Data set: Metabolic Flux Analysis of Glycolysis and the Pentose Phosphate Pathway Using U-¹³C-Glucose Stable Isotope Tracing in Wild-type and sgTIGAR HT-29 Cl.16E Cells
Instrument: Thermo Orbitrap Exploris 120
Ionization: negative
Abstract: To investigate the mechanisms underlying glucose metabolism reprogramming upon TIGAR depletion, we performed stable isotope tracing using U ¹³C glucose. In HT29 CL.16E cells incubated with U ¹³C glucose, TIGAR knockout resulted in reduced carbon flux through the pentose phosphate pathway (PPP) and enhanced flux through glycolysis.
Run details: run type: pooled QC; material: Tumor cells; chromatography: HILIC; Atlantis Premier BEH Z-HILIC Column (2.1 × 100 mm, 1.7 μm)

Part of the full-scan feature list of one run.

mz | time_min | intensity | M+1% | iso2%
1004.703 | 3.89 | 3.2e4 | - | -
572.860 | 3.90 | 2.2e5 | 18 | 48
850.817 | 3.90 | 1.7e5 | 20 | 60
948.794 | 3.90 | 1.2e5 | 25 | 60
744.772 | 3.90 | 1.1e5 | - | -
474.883 | 3.90 | 1.1e5 | - | -
824.780 | 3.90 | 9.3e4 | - | -
500.977 | 3.90 | 5.6e4 | - | -
403.000 | 3.90 | 4.4e4 | - | -
674.833 | 3.90 | 4.0e4 | - | -
998.689 | 3.90 | 3.3e4 | - | -
497.128 | 3.90 | 3.1e4 | - | -
916.682 | 3.90 | 3.0e4 | - | -
826.777 | 3.91 | 1.1e5 | 16 | 42
924.755 | 3.91 | 8.2e4 | - | -
726.804 | 3.91 | 7.9e4 | 22 | -
588.891 | 3.91 | 6.4e4 | - | -
648.791 | 3.91 | 5.3e4 | - | -
476.881 | 3.91 | 3.5e4 | - | -
689.782 | 3.91 | 3.1e4 | - | -
646.795 | 3.91 | 8.6e4 | - | -
430.156 | 3.91 | 6.8e4 | - | -
906.726 | 3.91 | 4.5e4 | - | -
1006.760 | 3.91 | 3.3e4 | - | -
673.809 | 3.91 | 3.2e4 | - | -
752.840 | 3.92 | 1.9e5 | 20 | 49
906.784 | 3.92 | 5.8e4 | 19 | 78
628.826 | 3.92 | 4.4e4 | - | -
890.753 | 3.92 | 3.7e4 | - | -
1004.762 | 3.92 | 3.3e4 | - | -
808.807 | 3.93 | 6.8e4 | 21 | -
730.795 | 3.93 | 4.9e4 | - | -
900.710 | 3.93 | 3.0e4 | - | -
654.863 | 3.94 | 1.8e5 | 20 | 43
728.798 | 3.94 | 6.8e4 | - | -
932.820 | 3.94 | 4.9e4 | 36 | 56
1030.796 | 3.94 | 3.9e4 | 29 | 52
792.777 | 3.94 | 3.2e4 | - | -
802.732 | 3.94 | 3.2e4 | - | -
890.810 | 3.94 | 3.0e4 | - | -
